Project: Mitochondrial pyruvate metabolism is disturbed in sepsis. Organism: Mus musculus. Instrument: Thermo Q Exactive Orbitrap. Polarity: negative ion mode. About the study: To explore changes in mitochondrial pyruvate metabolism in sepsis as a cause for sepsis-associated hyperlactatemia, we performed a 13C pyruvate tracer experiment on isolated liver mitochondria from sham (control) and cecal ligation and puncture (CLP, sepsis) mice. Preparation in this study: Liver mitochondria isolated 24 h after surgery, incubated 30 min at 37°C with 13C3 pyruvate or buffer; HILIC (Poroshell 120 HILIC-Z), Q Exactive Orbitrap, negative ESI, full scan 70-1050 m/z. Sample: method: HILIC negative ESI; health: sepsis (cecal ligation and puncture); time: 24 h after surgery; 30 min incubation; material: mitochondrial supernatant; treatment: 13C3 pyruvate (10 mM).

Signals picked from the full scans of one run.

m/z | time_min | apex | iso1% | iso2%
238.181 | 27.32 | 3.1e5 | - | -
337.284 | 27.33 | 1.7e6 | - | -
501.390 | 27.33 | 6.3e5 | - | -
499.375 | 27.33 | 3.4e5 | - | -
330.227 | 27.34 | 4.4e6 | 19 | -
169.017 | 27.34 | 1.8e6 | - | -
369.238 | 27.34 | 1.7e6 | 24 | -
306.183 | 27.34 | 5.6e5 | - | -
267.207 | 27.34 | 4.5e5 | - | -
378.227 | 27.34 | 4.3e5 | - | -
387.248 | 27.35 | 8.1e5 | - | -
397.306 | 27.36 | 2.0e6 | 24 | -
251.176 | 27.37 | 1.1e6 | - | -
224.201 | 27.37 | 7.4e5 | - | -
433.270 | 27.37 | 4.6e5 | - | -
437.265 | 27.37 | 4.1e5 | - | -
86.061 | 27.37 | 3.3e5 | - | -
265.199 | 27.37 | 3.2e5 | - | -
326.163 | 27.38 | 5.6e5 | - | -
481.328 | 27.38 | 3.2e5 | - | -
100.934 | 27.38 | 1.0e7 | - | -
513.391 | 27.38 | 1.4e6 | 32 | -
401.337 | 27.38 | 3.6e5 | - | -
318.182 | 27.39 | 1.2e6 | - | -
511.375 | 27.39 | 8.6e5 | - | -
509.360 | 27.39 | 7.7e5 | - | -
310.212 | 27.39 | 4.3e5 | - | -
377.206 | 27.39 | 3.2e5 | - | -
267.179 | 27.39 | 3.0e5 | - | -
332.221 | 27.40 | 3.1e5 | - | -
362.279 | 27.42 | 1.1e6 | - | -
373.261 | 27.42 | 4.2e5 | - | -
320.179 | 27.42 | 3.9e5 | - | -
338.288 | 27.42 | 3.8e5 | - | -
379.222 | 27.42 | 3.1e5 | - | -
316.167 | 27.43 | 7.7e5 | - | -
237.116 | 27.43 | 7.2e5 | - | -
507.344 | 27.43 | 4.1e5 | - | -
467.348 | 27.43 | 3.2e5 | - | -
277.180 | 27.44 | 2.4e6 | - | -
194.155 | 27.44 | 6.3e5 | - | -
325.248 | 27.45 | 6.2e5 | - | -
315.199 | 27.45 | 3.4e5 | - | -
329.206 | 27.46 | 1.3e6 | - | -
332.269 | 27.46 | 8.3e5 | - | -
444.307 | 27.46 | 3.8e5 | - | -
361.248 | 27.46 | 3.8e5 | - | -
313.248 | 27.47 | 1.2e6 | - | -
455.312 | 27.47 | 4.7e5 | - | -
401.264 | 27.47 | 4.3e5 | - | -
352.156 | 27.47 | 3.9e5 | - | -
354.282 | 27.47 | 3.3e5 | - | -
419.290 | 27.48 | 1.1e6 | - | -
283.190 | 27.48 | 5.1e5 | - | -
271.191 | 27.48 | 3.9e5 | - | -
494.396 | 27.48 | 3.8e5 | - | -
429.324 | 27.49 | 7.2e5 | - | -
331.237 | 27.49 | 6.5e5 | - | -
278.183 | 27.49 | 4.7e5 | - | -
292.154 | 27.51 | 3.3e5 | - | -
226.181 | 27.52 | 7.3e5 | - | -
167.071 | 27.52 | 5.7e5 | - | -
338.196 | 27.52 | 3.0e5 | - | -
393.347 | 27.53 | 7.2e6 | - | -
328.248 | 27.53 | 1.1e6 | - | -
405.275 | 27.53 | 3.2e5 | - | -
377.243 | 27.53 | 3.1e5 | - | -
389.256 | 27.54 | 4.2e5 | - | -
426.296 | 27.54 | 3.1e5 | - | -
94.981 | 27.55 | 5.1e5 | - | -
335.232 | 27.55 | 3.7e5 | - | -
287.222 | 27.56 | 6.8e5 | - | -
453.369 | 27.57 | 7.8e6 | 27 | 4
254.212 | 27.57 | 1.7e6 | - | -
397.269 | 27.57 | 9.6e5 | - | -
451.280 | 27.57 | 6.6e5 | - | -
536.407 | 27.57 | 5.7e5 | - | -
250.144 | 27.58 | 3.9e6 | 15 | -
296.185 | 27.58 | 3.8e6 | 19 | -
265.180 | 27.58 | 3.8e5 | - | -
439.317 | 27.58 | 3.5e5 | - | -
293.175 | 27.58 | 3.1e5 | - | -
381.274 | 27.59 | 6.9e6 | 22 | -
345.229 | 27.59 | 2.4e6 | 21 | 34
372.249 | 27.59 | 3.9e5 | - | -
206.155 | 27.60 | 5.1e5 | - | -
199.145 | 27.60 | 5.0e5 | - | -
98.061 | 27.60 | 3.5e5 | - | -
293.222 | 27.60 | 3.2e5 | - | -
309.253 | 27.61 | 5.4e6 | 21 | -
193.123 | 27.61 | 2.2e6 | 13 | -
394.351 | 27.61 | 1.8e6 | - | -
348.216 | 27.61 | 1.8e6 | 20 | -
321.253 | 27.61 | 7.8e5 | - | -
243.196 | 27.61 | 3.8e5 | - | -
194.118 | 27.61 | 3.5e5 | - | -
396.238 | 27.61 | 3.3e5 | - | -
200.093 | 27.61 | 3.0e5 | - | -
295.209 | 27.61 | 3.6e5 | - | -
253.180 | 27.61 | 3.3e5 | - | -
495.307 | 27.61 | 3.3e5 | - | -
362.243 | 27.62 | 4.9e5 | - | -
293.186 | 27.62 | 3.5e5 | - | -
365.279 | 27.63 | 1.2e6 | 21 | -
242.212 | 27.64 | 3.4e5 | - | -
294.206 | 27.65 | 1.9e6 | - | -
312.180 | 27.65 | 4.5e5 | - | -
345.274 | 27.65 | 3.0e5 | - | -
592.470 | 27.67 | 7.7e5 | 43 | -
421.269 | 27.67 | 6.4e5 | - | -
223.145 | 27.67 | 3.1e5 | - | -
364.208 | 27.68 | 1.0e6 | - | -
438.341 | 27.68 | 4.7e5 | - | -
636.568 | 27.68 | 4.3e5 | - | -
352.266 | 27.68 | 3.9e5 | - | -
316.248 | 27.69 | 1.2e6 | - | -
357.310 | 27.69 | 5.8e5 | - | -
395.262 | 27.69 | 5.2e5 | - | -
408.308 | 27.70 | 1.1e6 | - | -
328.312 | 27.70 | 1.0e6 | - | -
307.201 | 27.70 | 4.4e5 | - | -
436.309 | 27.70 | 3.8e5 | - | -
565.423 | 27.71 | 5.5e5 | - | -
380.243 | 27.71 | 5.0e5 | - | -
310.212 | 27.71 | 3.4e5 | - | -
274.165 | 27.71 | 3.2e5 | - | -
437.338 | 27.72 | 1.4e6 | - | -
332.185 | 27.72 | 3.8e5 | - | -
353.198 | 27.72 | 3.0e5 | - | -
327.308 | 27.73 | 9.9e6 | - | -
338.232 | 27.73 | 4.9e6 | - | -
394.259 | 27.73 | 1.9e6 | - | -
579.511 | 27.73 | 4.0e5 | - | -
277.191 | 27.73 | 3.8e5 | - | -
272.222 | 27.74 | 1.4e6 | - | -
100.926 | 27.74 | 3.5e5 | - | -
684.345 | 27.74 | 3.5e5 | - | -
345.237 | 27.76 | 4.1e5 | - | -
422.293 | 27.76 | 3.9e5 | - | -
172.134 | 27.77 | 1.5e6 | - | -
312.217 | 27.78 | 9.7e6 | 18 | -
252.196 | 27.78 | 3.1e6 | 19 | -
192.139 | 27.78 | 2.0e6 | 14 | -
482.396 | 27.78 | 4.6e5 | - | -
277.143 | 27.78 | 4.0e5 | - | -
256.227 | 27.79 | 9.6e5 | - | -
359.261 | 27.79 | 3.2e5 | - | -
332.221 | 27.79 | 3.1e5 | - | -
481.347 | 27.79 | 3.0e5 | - | -
100.040 | 27.80 | 3.7e5 | - | -
455.275 | 27.80 | 3.0e5 | - | -
337.248 | 27.81 | 1.6e6 | 23 | -
86.061 | 27.81 | 3.3e5 | - | -
294.217 | 27.82 | 6.9e5 | - | -
532.375 | 27.83 | 5.1e5 | - | -
248.201 | 27.83 | 4.3e5 | - | -
386.326 | 27.83 | 3.4e5 | - | -
264.160 | 27.83 | 3.2e5 | - | -
409.342 | 27.84 | 7.5e6 | 26 | 3
295.238 | 27.84 | 9.1e5 | - | -
366.263 | 27.86 | 4.2e5 | - | -
666.615 | 27.87 | 3.3e5 | - | -
461.301 | 27.87 | 3.2e5 | - | -
395.363 | 27.88 | 6.4e5 | - | -
274.144 | 27.88 | 4.4e5 | - | -
97.029 | 27.88 | 3.7e5 | - | -
367.295 | 27.88 | 3.5e5 | - | -
256.166 | 27.89 | 3.2e5 | - | -
377.274 | 27.90 | 1.7e6 | - | -
213.197 | 27.90 | 8.6e5 | - | -
208.098 | 27.90 | 6.8e5 | - | -
288.217 | 27.90 | 6.1e5 | - | -
249.152 | 27.90 | 3.2e5 | - | -
103.040 | 27.91 | 7.1e6 | 5 | -
376.280 | 27.91 | 1.1e6 | - | -
498.354 | 27.92 | 1.1e6 | 26 | -
302.232 | 27.92 | 8.0e5 | - | -
336.216 | 27.92 | 7.5e5 | - | -
493.328 | 27.92 | 3.4e5 | - | -
125.097 | 27.93 | 9.3e5 | - | -
408.238 | 27.93 | 4.1e5 | - | -
427.353 | 27.93 | 3.8e5 | - | -
378.277 | 27.93 | 3.7e5 | - | -
294.242 | 27.94 | 1.4e6 | 22 | -
313.237 | 27.94 | 5.1e5 | - | -
315.170 | 27.94 | 3.6e5 | - | -
375.277 | 27.95 | 5.3e6 | - | -
171.139 | 27.95 | 4.9e6 | 11 | -
437.301 | 27.95 | 1.0e6 | - | -
455.384 | 27.95 | 4.8e5 | - | -
439.280 | 27.95 | 4.5e5 | - | -
401.279 | 27.96 | 4.6e5 | - | -
413.337 | 27.96 | 3.7e5 | - | -
209.165 | 27.96 | 3.0e5 | - | -
308.222 | 27.97 | 2.4e6 | - | -
451.353 | 27.97 | 4.0e5 | - | -
336.193 | 27.98 | 3.2e5 | - | -
445.199 | 27.99 | 4.1e5 | - | -
283.238 | 28.00 | 2.4e6 | 21 | -
481.328 | 28.00 | 1.1e6 | 32 | -
